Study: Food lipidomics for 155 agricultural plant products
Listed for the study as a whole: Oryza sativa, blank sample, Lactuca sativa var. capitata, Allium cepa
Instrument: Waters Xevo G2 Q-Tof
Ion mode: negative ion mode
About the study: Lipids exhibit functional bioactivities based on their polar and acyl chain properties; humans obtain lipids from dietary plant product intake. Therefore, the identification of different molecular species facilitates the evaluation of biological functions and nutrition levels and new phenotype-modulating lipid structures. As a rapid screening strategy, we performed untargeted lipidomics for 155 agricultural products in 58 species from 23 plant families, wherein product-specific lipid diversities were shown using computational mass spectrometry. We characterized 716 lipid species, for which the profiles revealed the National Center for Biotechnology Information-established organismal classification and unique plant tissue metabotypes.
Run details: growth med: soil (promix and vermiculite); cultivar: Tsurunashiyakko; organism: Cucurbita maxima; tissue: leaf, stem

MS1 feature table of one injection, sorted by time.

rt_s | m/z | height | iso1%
394 | 322.717 | 6.3e2 | -
394 | 533.492 | 4.0e2 | -
394 | 697.495 | 4.0e2 | -
394 | 877.666 | 2.5e2 | -
395 | 694.459 | 3.6e2 | -
395 | 758.670 | 5.7e2 | -
395 | 954.613 | 5.7e2 | -
395 | 896.650 | 4.8e2 | 82
395 | 692.461 | 2.7e2 | -
395 | 613.520 | 2.5e2 | -
395 | 1059.776 | 3.2e2 | 51
395 | 733.649 | 2.6e2 | -
395 | 764.614 | 8.0e2 | 39
395 | 765.613 | 2.6e2 | -
395 | 1440.912 | 2.6e2 | -
396 | 537.528 | 5.0e2 | -
396 | 1059.798 | 3.5e2 | -
396 | 534.504 | 2.5e2 | -
396 | 695.466 | 5.5e2 | -
396 | 896.641 | 4.9e2 | -
396 | 670.453 | 7.4e2 | -
396 | 1418.911 | 2.7e2 | -
396 | 1465.922 | 3.1e2 | -
396 | 792.643 | 2.6e2 | -
396 | 673.482 | 2.0e2 | -
397 | 542.534 | 6.9e2 | 27
397 | 221.845 | 3.1e2 | -
397 | 485.291 | 3.0e2 | -
397 | 320.725 | 4.4e2 | -
397 | 904.688 | 3.0e2 | -
397 | 134.039 | 3.0e2 | -
397 | 767.423 | 5.9e2 | -
397 | 123.056 | 3.5e2 | -
397 | 870.625 | 2.2e2 | -
398 | 1441.921 | 7.0e2 | -
398 | 219.847 | 4.2e2 | -
398 | 1417.932 | 3.8e2 | -
398 | 1057.806 | 2.6e2 | -
398 | 1440.930 | 2.5e2 | -
398 | 158.975 | 7.4e2 | -
398 | 879.671 | 4.2e2 | -
398 | 939.530 | 2.4e2 | -
398 | 764.626 | 4.1e2 | -
398 | 951.524 | 3.5e2 | -
398 | 840.577 | 3.1e2 | -
398 | 758.685 | 2.2e2 | -
398 | 693.459 | 7.8e2 | -
398 | 187.941 | 2.2e2 | -
399 | 134.035 | 2.4e2 | -
399 | 890.702 | 2.1e2 | -
399 | 953.507 | 2.4e2 | -
399 | 743.668 | 2.0e2 | -
399 | 896.652 | 7.3e2 | -
399 | 144.883 | 5.4e2 | -
399 | 889.720 | 4.8e2 | -
399 | 673.487 | 4.5e2 | -
399 | 201.959 | 3.3e2 | -
399 | 221.849 | 3.0e2 | -
399 | 882.619 | 2.2e2 | -
399 | 672.469 | 3.2e2 | -
399 | 1439.916 | 2.6e2 | -
399 | 800.565 | 2.3e2 | -
400 | 543.536 | 3.6e2 | -
400 | 694.462 | 3.1e2 | -
400 | 127.047 | 2.9e2 | -
400 | 485.291 | 2.7e2 | -
400 | 868.612 | 6.4e2 | -
400 | 221.843 | 2.9e2 | -
400 | 1446.949 | 2.7e2 | -
400 | 1442.949 | 3.9e2 | -
400 | 534.500 | 3.3e2 | -
400 | 897.651 | 3.2e2 | -
400 | 772.662 | 2.2e2 | -
400 | 148.051 | 2.0e2 | -
401 | 673.484 | 4.6e2 | -
401 | 877.669 | 3.4e2 | -
401 | 952.538 | 2.2e2 | -
401 | 670.453 | 7.2e2 | -
401 | 929.688 | 3.0e2 | 54
401 | 791.416 | 4.9e2 | -
401 | 123.055 | 3.0e2 | -
402 | 1445.948 | 4.0e2 | -
402 | 939.552 | 2.8e2 | -
402 | 134.037 | 2.0e2 | -
402 | 109.043 | 7.2e2 | -
402 | 533.489 | 6.9e2 | -
402 | 951.521 | 2.9e2 | -
402 | 137.003 | 2.2e2 | -
402 | 146.876 | 2.0e2 | -
402 | 940.714 | 5.1e2 | -
402 | 1085.797 | 5.0e2 | -
402 | 953.527 | 3.4e2 | -
403 | 158.974 | 5.0e2 | -
403 | 840.580 | 2.8e2 | -
403 | 195.812 | 7.8e2 | -
403 | 897.643 | 3.5e2 | -
403 | 1418.907 | 2.4e2 | -
403 | 542.529 | 2.0e2 | -
404 | 849.620 | 3.7e2 | -
404 | 769.428 | 2.4e2 | -
404 | 938.541 | 7.0e2 | -
404 | 937.527 | 5.7e2 | -
404 | 322.717 | 5.3e2 | -
404 | 848.618 | 3.9e2 | -
404 | 430.634 | 3.7e2 | -
404 | 187.942 | 3.4e2 | -
404 | 1440.910 | 2.1e2 | -
404 | 672.476 | 5.7e2 | -
404 | 699.503 | 3.5e2 | -
404 | 897.663 | 3.4e2 | -
404 | 898.651 | 2.4e2 | -
404 | 697.501 | 2.3e2 | -
404 | 800.549 | 6.0e2 | -
404 | 1420.925 | 1.9e2 | -
405 | 868.678 | 6.6e2 | -
405 | 1419.942 | 3.5e2 | -
405 | 693.452 | 7.9e2 | -
405 | 158.977 | 7.0e2 | -
405 | 1442.940 | 3.7e2 | -
405 | 951.511 | 5.5e2 | -
405 | 563.544 | 3.1e2 | -
405 | 130.047 | 2.7e2 | -
405 | 221.840 | 2.3e2 | -
406 | 952.530 | 3.0e2 | -
406 | 127.045 | 2.2e2 | -
406 | 691.447 | 5.7e2 | 60
406 | 124.051 | 4.4e2 | -
406 | 320.718 | 3.6e2 | -
406 | 896.639 | 6.4e2 | 62
406 | 219.849 | 5.0e2 | -
406 | 199.808 | 4.0e2 | -
407 | 106.041 | 2.7e2 | -
407 | 1033.808 | 3.4e2 | -
407 | 123.059 | 3.3e2 | -
407 | 485.288 | 2.5e2 | -
407 | 322.717 | 3.1e2 | -
407 | 869.693 | 2.7e2 | -
408 | 937.546 | 5.6e2 | -
408 | 144.881 | 5.0e2 | -
408 | 1420.952 | 2.6e2 | -
408 | 939.526 | 2.4e2 | -
408 | 1443.950 | 8.0e2 | -
408 | 1035.783 | 7.0e2 | -
408 | 137.035 | 3.5e2 | -
408 | 672.477 | 6.4e2 | -
408 | 1033.791 | 5.0e2 | -
408 | 856.680 | 5.0e2 | -
408 | 142.884 | 4.1e2 | -
409 | 187.942 | 2.5e2 | -
409 | 856.693 | 6.1e2 | -
409 | 486.281 | 5.2e2 | -
409 | 769.444 | 3.6e2 | -
409 | 1441.950 | 3.1e2 | -
409 | 697.492 | 2.9e2 | -
409 | 324.719 | 2.2e2 | -
409 | 1417.915 | 2.1e2 | -
409 | 1037.788 | 2.1e2 | -
409 | 120.056 | 2.1e2 | -
409 | 754.430 | 2.0e2 | -
409 | 322.709 | 2.9e2 | -
409 | 255.820 | 2.0e2 | -
409 | 199.802 | 6.3e2 | -
409 | 144.884 | 3.4e2 | -
409 | 533.497 | 2.9e2 | -
409 | 430.634 | 2.2e2 | -
410 | 692.448 | 3.7e2 | -
410 | 1446.967 | 6.9e2 | -
410 | 763.604 | 4.4e2 | -
410 | 694.450 | 7.1e2 | -
410 | 695.469 | 6.5e2 | -
411 | 160.844 | 2.2e2 | -
411 | 107.024 | 2.0e2 | -
411 | 148.051 | 2.0e2 | -
411 | 322.714 | 5.6e2 | -
411 | 150.071 | 4.9e2 | -
412 | 144.881 | 5.3e2 | -
412 | 219.844 | 3.9e2 | -
412 | 767.425 | 2.6e2 | -
412 | 187.940 | 2.0e2 | -
412 | 551.544 | 6.5e2 | -
412 | 764.624 | 3.7e2 | -
412 | 136.048 | 2.0e2 | -
412 | 1061.778 | 2.5e2 | -
412 | 699.490 | 1.9e2 | -
413 | 696.463 | 3.1e2 | -
413 | 845.716 | 5.4e2 | -
413 | 148.054 | 3.0e2 | -
413 | 767.407 | 2.8e2 | -
413 | 1443.932 | 5.4e2 | -
413 | 672.464 | 4.2e2 | -
413 | 1062.792 | 2.1e2 | -
413 | 155.865 | 1.9e2 | -
414 | 846.711 | 3.7e2 | -
414 | 698.491 | 2.3e2 | -
414 | 320.712 | 5.4e2 | -
414 | 732.434 | 3.5e2 | -
414 | 822.526 | 2.3e2 | -
414 | 896.631 | 6.7e2 | -
414 | 696.477 | 2.8e2 | -
415 | 845.699 | 5.0e2 | -
415 | 1419.914 | 4.8e2 | 65
415 | 697.486 | 4.7e2 | -
415 | 672.485 | 4.0e2 | -
415 | 1441.895 | 3.7e2 | -
415 | 195.814 | 6.2e2 | -
415 | 485.289 | 5.4e2 | -
415 | 322.714 | 2.8e2 | -
415 | 692.433 | 4.1e2 | -
415 | 106.042 | 2.4e2 | -
415 | 124.052 | 3.2e2 | -
415 | 187.941 | 2.2e2 | -
415 | 898.645 | 1.9e2 | -
416 | 789.399 | 2.2e2 | -
416 | 868.610 | 3.0e2 | -
416 | 801.542 | 2.1e2 | -
416 | 802.563 | 2.8e2 | -
416 | 673.482 | 2.7e2 | -
416 | 1445.944 | 5.1e2 | -
416 | 840.564 | 3.5e2 | -
417 | 144.885 | 4.3e2 | -
417 | 897.638 | 3.3e2 | -
417 | 226.900 | 2.2e2 | -
417 | 939.533 | 4.8e2 | -
417 | 136.054 | 2.9e2 | -
417 | 1442.903 | 2.4e2 | -
417 | 1443.918 | 5.5e2 | 110
417 | 1446.965 | 5.1e2 | 53
417 | 692.442 | 4.0e2 | -
418 | 734.460 | 2.3e2 | -
418 | 1439.907 | 2.8e2 | -
418 | 187.945 | 2.8e2 | -
418 | 698.473 | 2.7e2 | -
418 | 896.643 | 4.4e2 | -
418 | 697.482 | 5.2e2 | -
418 | 894.687 | 3.1e2 | -
418 | 954.531 | 2.3e2 | -
418 | 430.623 | 2.1e2 | -
419 | 695.464 | 7.9e2 | -
419 | 980.657 | 4.3e2 | -
419 | 937.528 | 6.9e2 | -
419 | 897.642 | 2.9e2 | -
419 | 123.058 | 3.3e2 | -
419 | 951.510 | 2.5e2 | -
419 | 324.717 | 2.4e2 | -
420 | 199.808 | 5.2e2 | -
420 | 124.051 | 3.3e2 | -
420 | 144.881 | 5.3e2 | -
420 | 696.466 | 4.1e2 | -
420 | 673.466 | 2.8e2 | -
420 | 1442.899 | 2.1e2 | -
420 | 142.882 | 5.2e2 | -
421 | 883.699 | 7.9e2 | -
421 | 694.453 | 3.7e2 | -
421 | 1447.927 | 2.7e2 | -
421 | 791.414 | 1.9e2 | -
421 | 106.041 | 3.9e2 | -
421 | 791.399 | 5.0e2 | -
421 | 577.557 | 4.3e2 | -
421 | 320.717 | 3.3e2 | -
421 | 144.885 | 2.3e2 | -
421 | 162.843 | 2.1e2 | -
422 | 939.545 | 3.9e2 | -
422 | 793.607 | 3.0e2 | -
422 | 699.492 | 2.6e2 | -
422 | 1421.944 | 2.4e2 | -
422 | 951.520 | 2.3e2 | -
422 | 219.845 | 4.2e2 | -
422 | 158.976 | 7.0e2 | -
422 | 938.530 | 6.0e2 | -
422 | 485.273 | 3.6e2 | -
422 | 793.582 | 2.7e2 | -
422 | 221.841 | 2.0e2 | -
422 | 138.020 | 2.0e2 | -
422 | 1441.899 | 2.4e2 | -
422 | 139.010 | 2.2e2 | -
423 | 673.474 | 3.7e2 | -
423 | 255.821 | 3.6e2 | -
423 | 896.645 | 3.6e2 | -
423 | 883.704 | 4.0e2 | -
423 | 573.530 | 2.4e2 | -
424 | 1441.921 | 3.6e2 | -
424 | 1037.784 | 3.0e2 | -
424 | 187.941 | 2.4e2 | -
424 | 800.539 | 2.1e2 | -
424 | 915.734 | 5.1e2 | -
424 | 692.430 | 4.9e2 | -
424 | 573.519 | 2.1e2 | -
424 | 1446.929 | 4.9e2 | 53
424 | 756.457 | 3.7e2 | -
424 | 136.052 | 2.3e2 | -
425 | 1445.950 | 7.1e2 | -
425 | 124.050 | 5.3e2 | -
425 | 697.484 | 6.3e2 | -
425 | 142.883 | 4.0e2 | -
425 | 221.842 | 3.6e2 | -
425 | 157.929 | 2.0e2 | -
426 | 493.502 | 5.1e2 | -
426 | 320.716 | 2.4e2 | -
426 | 680.553 | 6.8e2 | 60
426 | 162.844 | 3.9e2 | -
426 | 1447.950 | 2.6e2 | -
426 | 916.719 | 3.1e2 | -
426 | 673.473 | 2.5e2 | -
426 | 937.529 | 8.0e2 | 47
426 | 1448.981 | 2.3e2 | -
426 | 1441.925 | 2.0e2 | -
427 | 694.447 | 3.5e2 | -
427 | 144.885 | 3.1e2 | -
427 | 485.272 | 2.5e2 | -
427 | 1421.952 | 3.0e2 | -
427 | 869.600 | 2.2e2 | -
427 | 199.804 | 7.8e2 | -
427 | 732.441 | 2.9e2 | -
427 | 1417.900 | 2.6e2 | -
427 | 1444.934 | 2.4e2 | -
428 | 868.607 | 3.1e2 | -
428 | 1418.912 | 3.9e2 | -
428 | 767.420 | 3.9e2 | -
428 | 840.578 | 2.0e2 | -
428 | 142.881 | 3.9e2 | -
428 | 800.543 | 2.2e2 | -
429 | 1441.901 | 2.3e2 | -
429 | 789.401 | 2.2e2 | -
429 | 695.465 | 6.0e2 | -
429 | 101.934 | 2.2e2 | -
429 | 320.721 | 4.5e2 | -
429 | 146.881 | 2.7e2 | -
429 | 756.445 | 2.0e2 | -
430 | 672.473 | 5.9e2 | -
430 | 1443.943 | 2.1e2 | -
430 | 795.615 | 2.1e2 | -
430 | 1063.820 | 2.3e2 | -
430 | 908.687 | 2.1e2 | -
430 | 697.478 | 5.6e2 | -
430 | 137.037 | 2.0e2 | -
430 | 692.430 | 4.4e2 | -
431 | 219.844 | 5.5e2 | -
431 | 953.523 | 2.3e2 | -
431 | 324.713 | 2.0e2 | -
431 | 908.703 | 3.9e2 | -
431 | 767.416 | 2.4e2 | -
431 | 672.453 | 4.6e2 | -
431 | 138.026 | 3.3e2 | -
431 | 951.512 | 3.0e2 | -
431 | 697.472 | 2.8e2 | -
431 | 130.045 | 2.3e2 | -
431 | 142.881 | 3.1e2 | -
432 | 819.590 | 4.4e2 | -
432 | 1447.940 | 4.4e2 | -
432 | 820.582 | 2.9e2 | -
433 | 897.652 | 4.0e2 | -
433 | 137.009 | 3.0e2 | -
433 | 107.025 | 2.6e2 | -
433 | 124.051 | 2.8e2 | -
433 | 896.704 | 4.7e2 | -
433 | 320.714 | 2.8e2 | -
434 | 818.595 | 7.5e2 | -
434 | 219.849 | 6.6e2 | -
434 | 952.525 | 3.6e2 | -
434 | 219.953 | 3.1e2 | -
434 | 127.050 | 2.6e2 | -
434 | 791.424 | 2.6e2 | -
434 | 221.845 | 1.9e2 | -
434 | 670.460 | 7.5e2 | -
434 | 561.534 | 3.7e2 | -
434 | 672.477 | 6.0e2 | -
434 | 694.455 | 4.0e2 | -
434 | 142.885 | 3.7e2 | -
435 | 430.633 | 2.0e2 | -
435 | 261.892 | 2.8e2 | -
435 | 941.755 | 2.8e2 | -
435 | 791.401 | 2.1e2 | -
435 | 769.438 | 3.7e2 | -
435 | 106.042 | 2.9e2 | -
435 | 789.413 | 2.2e2 | -
435 | 941.741 | 2.1e2 | -
436 | 670.456 | 7.8e2 | -
436 | 937.538 | 6.0e2 | -
436 | 219.847 | 4.3e2 | -
436 | 767.412 | 3.5e2 | -
436 | 938.526 | 4.4e2 | -
436 | 485.286 | 3.4e2 | -
436 | 729.417 | 2.1e2 | -
436 | 257.822 | 3.7e2 | -
436 | 695.465 | 7.2e2 | -
436 | 692.448 | 3.3e2 | -
436 | 148.054 | 2.8e2 | -
437 | 673.470 | 3.4e2 | -
437 | 896.639 | 5.1e2 | -
437 | 937.526 | 6.9e2 | -
437 | 692.436 | 5.1e2 | -
437 | 1445.932 | 3.2e2 | -
437 | 939.530 | 2.0e2 | -
437 | 111.020 | 2.0e2 | -
437 | 694.468 | 2.3e2 | -
438 | 868.621 | 2.3e2 | -
438 | 123.058 | 6.5e2 | -
438 | 199.807 | 4.0e2 | -
438 | 1448.978 | 2.7e2 | -
438 | 255.821 | 2.7e2 | -
